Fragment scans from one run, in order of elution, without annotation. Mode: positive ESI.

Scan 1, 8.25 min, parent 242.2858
81.068;4, 111.040;3, 129.053;5, 132.086;7, 135.057;2, 157.085;5, 159.120;3, 162.106;5, 196.074;5, 198.224;5, 200.197;5, 202.110;6, 208.131;4, 242.288;100

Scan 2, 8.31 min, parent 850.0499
184.076;28, 212.916;14, 228.939;6, 245.936;26, 248.921;7, 317.942;6, 319.931;7, 320.921;7, 324.930;6, 358.936;7, 411.934;10, 451.944;10, 523.950;6, 543.961;6, 563.961;6, 583.980;8, 655.975;7, 675.980;28, 808.000;100, 809.005;15, 810.001;6, 850.043;12

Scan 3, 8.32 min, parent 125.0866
83.062;100, 84.059;6, 96.052;6, 96.082;5, 107.065;6, 125.086;72

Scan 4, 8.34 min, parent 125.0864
80.048;6, 83.062;88, 84.047;18, 84.067;4, 88.078;5, 97.076;6, 105.049;6, 125.084;100

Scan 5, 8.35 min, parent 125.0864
83.062;85, 84.053;8, 97.050;9, 97.078;5, 105.073;10, 107.061;5, 125.087;100

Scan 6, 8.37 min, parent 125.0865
82.054;8, 83.062;100, 83.116;6, 84.029;7, 84.054;7, 93.058;5, 94.065;8, 97.075;7, 107.047;8, 107.066;7, 125.085;90

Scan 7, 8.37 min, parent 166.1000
81.056;9, 83.063;10, 107.063;28, 110.066;12, 122.072;5, 123.047;7, 123.090;6, 124.089;100, 132.066;8, 149.069;10, 150.068;7

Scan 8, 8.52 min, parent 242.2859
77.010;4, 79.085;3, 91.055;4, 93.048;5, 95.000;4, 108.070;6, 124.088;8, 126.094;6, 129.048;4, 131.064;5, 156.081;4, 168.061;7, 188.117;5, 197.107;10, 238.834;5, 242.287;100

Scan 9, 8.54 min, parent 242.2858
107.062;3, 113.019;8, 118.033;8, 121.107;6, 129.050;23, 129.077;10, 130.042;5, 132.084;5, 145.046;10, 147.040;5, 158.073;2, 197.078;3, 242.288;100

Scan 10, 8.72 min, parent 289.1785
93.071;14, 124.088;100, 125.092;9, 140.035;7, 148.097;14, 149.109;11, 166.083;13, 187.011;12, 190.099;7, 214.131;12, 229.164;4, 236.141;8, 244.171;12

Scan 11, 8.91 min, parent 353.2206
80.050;6, 84.090;10, 106.975;6, 108.070;8, 119.090;7, 124.087;26, 125.076;6, 132.068;11, 146.998;6, 148.089;100, 149.087;8, 165.079;7, 172.092;7, 185.009;6, 204.051;6, 213.118;10, 217.955;6, 230.141;35, 267.269;7, 274.985;6, 291.009;7, 338.336;8

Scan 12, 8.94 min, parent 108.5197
74.999;10, 84.006;21, 88.006;30, 89.909;8, 97.009;14, 98.009;8, 102.959;10, 106.017;100, 107.016;12

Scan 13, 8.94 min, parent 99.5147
74.933;17, 88.007;53, 88.956;13, 97.012;100, 98.008;12

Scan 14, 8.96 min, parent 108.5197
75.002;19, 84.947;13, 88.008;20, 91.116;16, 93.009;32, 97.016;24, 98.018;15, 99.949;13, 106.016;100

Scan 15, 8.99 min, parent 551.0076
74.937;26, 84.083;27, 85.086;24, 88.044;21, 92.950;29, 95.014;100, 110.071;26, 115.967;49, 120.079;30, 121.087;22, 133.978;31, 145.062;21, 175.124;21, 176.996;20, 184.957;30, 186.953;29, 202.958;25, 212.914;24, 250.913;43, 277.965;21, 500.230;22, 545.960;38

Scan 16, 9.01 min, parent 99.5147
74.999;56, 88.009;49, 89.002;22, 92.947;43, 94.947;38, 97.012;100

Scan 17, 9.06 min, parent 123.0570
78.035;5, 79.057;9, 80.053;59, 94.067;8, 96.046;15, 98.945;19, 116.975;6, 123.057;100

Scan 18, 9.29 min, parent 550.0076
90.949;48, 95.012;28, 110.957;28, 115.964;68, 133.972;100, 150.102;26, 151.984;30, 229.958;30, 245.932;37, 247.935;56, 248.914;48, 249.012;27, 250.918;43, 264.941;28, 265.945;47, 299.941;30, 348.882;38, 453.942;27, 481.768;28, 526.996;40, 528.479;27, 538.992;35

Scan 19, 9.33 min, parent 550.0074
90.950;27, 93.021;27, 115.962;90, 116.003;32, 133.971;100, 140.012;30, 185.951;26, 216.962;27, 245.941;72, 246.926;45, 247.930;65, 254.971;41, 256.970;38, 265.945;32, 268.921;36, 320.922;27, 339.816;28, 360.861;29, 390.067;29, 433.931;47, 495.951;32, 517.981;37

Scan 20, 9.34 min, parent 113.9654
89.954;7, 90.950;100, 100.946;17, 108.959;42, 109.964;6

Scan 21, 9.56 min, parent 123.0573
80.052;50, 90.950;5, 96.049;9, 97.046;4, 99.951;4, 105.044;11, 106.029;5, 123.058;100

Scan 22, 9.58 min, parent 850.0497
92.034;10, 175.991;12, 212.863;6, 212.915;5, 231.918;7, 236.959;6, 245.942;12, 254.977;8, 256.979;6, 322.849;7, 337.946;6, 453.825;8, 462.965;7, 488.048;7, 541.965;6, 543.958;7, 563.973;12, 655.973;9, 675.980;15, 693.988;6, 808.004;100, 809.007;12

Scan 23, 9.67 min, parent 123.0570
78.035;7, 79.900;4, 80.052;78, 81.056;5, 96.046;7, 98.978;6, 123.057;100

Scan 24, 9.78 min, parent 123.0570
78.038;18, 80.053;67, 81.058;10, 95.998;7, 96.045;16, 105.048;13, 106.032;5, 123.059;100

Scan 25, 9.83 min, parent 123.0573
80.052;79, 80.995;4, 96.048;11, 111.030;3, 115.008;3, 123.057;100

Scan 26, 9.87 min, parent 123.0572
78.038;6, 80.052;89, 83.064;8, 96.045;34, 123.058;100

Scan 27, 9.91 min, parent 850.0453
93.037;5, 101.996;7, 171.020;6, 173.992;6, 175.990;11, 181.960;6, 232.940;5, 243.943;11, 245.933;6, 254.965;6, 265.944;7, 319.930;7, 320.928;6, 337.944;5, 368.996;6, 419.468;7, 523.968;5, 543.962;14, 675.978;8, 808.003;100, 808.998;18, 850.043;23

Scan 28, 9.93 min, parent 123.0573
78.038;4, 80.052;87, 96.046;32, 97.050;5, 123.058;100

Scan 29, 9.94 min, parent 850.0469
90.998;7, 95.013;18, 153.987;10, 245.937;19, 247.924;7, 248.917;9, 265.020;13, 319.936;13, 320.924;13, 337.945;12, 451.950;9, 465.173;7, 523.959;7, 543.966;11, 563.968;8, 655.974;10, 675.979;20, 757.673;8, 807.999;100, 809.001;26, 809.993;7, 850.052;9

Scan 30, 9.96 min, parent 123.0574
80.052;100, 81.055;5, 96.046;18, 123.057;84

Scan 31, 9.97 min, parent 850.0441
95.012;8, 149.952;7, 175.990;11, 243.945;7, 245.939;27, 246.923;7, 247.929;6, 254.975;9, 299.931;9, 317.935;11, 319.925;7, 319.952;7, 348.975;9, 431.946;11, 451.958;9, 523.949;11, 543.966;10, 546.627;7, 675.971;22, 676.026;9, 807.999;100, 809.009;28

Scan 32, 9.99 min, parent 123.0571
78.036;7, 80.051;88, 95.886;5, 96.045;48, 105.055;6, 106.029;8, 112.041;5, 123.056;100

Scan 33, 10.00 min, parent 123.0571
78.033;11, 80.052;100, 95.052;5, 96.044;8, 98.064;6, 105.048;9, 106.031;7, 123.057;97

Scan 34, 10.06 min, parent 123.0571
78.035;15, 79.056;6, 80.052;58, 96.046;14, 123.057;100

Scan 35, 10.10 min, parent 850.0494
93.015;7, 96.016;10, 151.996;7, 228.931;8, 229.926;6, 234.963;9, 236.962;7, 245.940;34, 248.923;9, 299.921;16, 317.942;7, 319.930;16, 337.943;7, 360.929;7, 431.944;9, 451.940;8, 482.857;7, 489.892;7, 563.977;8, 655.961;7, 675.985;20, 808.003;100

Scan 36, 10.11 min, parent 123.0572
80.051;99, 96.048;20, 105.934;5, 123.056;100

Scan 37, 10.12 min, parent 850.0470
102.052;6, 125.997;5, 151.009;6, 210.928;5, 230.929;9, 236.968;5, 245.943;23, 246.922;12, 248.918;16, 317.943;10, 319.936;7, 320.917;5, 339.945;7, 451.956;15, 489.792;6, 543.963;6, 566.784;5, 610.771;5, 675.982;15, 808.001;100, 809.003;7, 850.051;7

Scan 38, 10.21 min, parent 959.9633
133.065;85, 229.920;74, 268.945;97, 337.204;71, 435.970;79, 463.931;97, 475.939;71, 552.694;62, 559.938;82, 567.722;65, 643.623;82, 677.950;68, 691.014;100, 715.557;76, 735.008;53, 746.467;79, 789.116;82, 789.987;85, 802.760;53, 855.595;62, 921.989;56, 957.981;79

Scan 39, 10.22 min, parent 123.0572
78.036;14, 80.051;100, 81.050;5, 96.047;29, 123.058;71

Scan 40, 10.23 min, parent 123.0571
77.040;6, 78.036;11, 80.052;71, 96.046;22, 123.057;100

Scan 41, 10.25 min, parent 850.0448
173.994;7, 232.921;7, 245.937;13, 248.914;7, 254.963;7, 256.965;6, 264.928;7, 319.951;8, 451.963;8, 482.992;5, 495.473;6, 543.959;7, 563.962;7, 635.968;5, 655.977;7, 675.974;16, 693.980;7, 807.925;9, 807.996;100, 809.004;17, 810.006;8, 850.051;6

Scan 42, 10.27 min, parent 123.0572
78.036;15, 80.049;15, 81.076;3, 96.048;15, 123.057;100

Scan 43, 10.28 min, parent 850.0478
153.008;5, 212.916;6, 245.935;15, 246.920;5, 247.935;10, 264.930;5, 289.951;8, 317.939;5, 319.774;5, 319.934;5, 337.945;5, 377.834;4, 523.100;4, 523.958;5, 543.963;15, 563.967;13, 655.973;6, 675.990;13, 695.998;6, 808.006;100, 809.006;12, 810.008;7

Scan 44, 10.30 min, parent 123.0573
78.040;4, 80.052;69, 105.045;5, 106.030;11, 123.056;100

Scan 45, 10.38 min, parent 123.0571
78.038;12, 79.056;6, 80.052;47, 81.053;8, 96.044;13, 99.008;4, 123.057;100

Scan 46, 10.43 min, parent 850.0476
92.030;9, 99.998;7, 155.990;8, 175.991;7, 203.967;8, 215.117;10, 236.954;8, 243.948;13, 245.940;19, 247.943;8, 268.933;8, 317.935;16, 320.928;8, 362.892;6, 390.982;7, 451.955;10, 543.957;10, 563.965;8, 675.982;13, 807.997;100, 808.613;7, 809.001;21

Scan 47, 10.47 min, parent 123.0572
80.052;100, 81.056;6, 83.062;6, 95.063;4, 96.044;17, 106.034;6, 119.008;6, 123.058;67

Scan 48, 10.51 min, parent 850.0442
120.003;6, 125.989;7, 153.989;6, 212.926;6, 236.961;7, 243.939;8, 245.939;27, 246.917;7, 264.948;7, 299.926;23, 319.930;14, 331.048;7, 339.947;12, 342.923;8, 355.950;6, 523.958;7, 563.971;15, 655.982;10, 675.978;43, 693.991;10, 808.003;100, 809.005;15

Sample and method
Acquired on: maXis
Run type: blank
Title: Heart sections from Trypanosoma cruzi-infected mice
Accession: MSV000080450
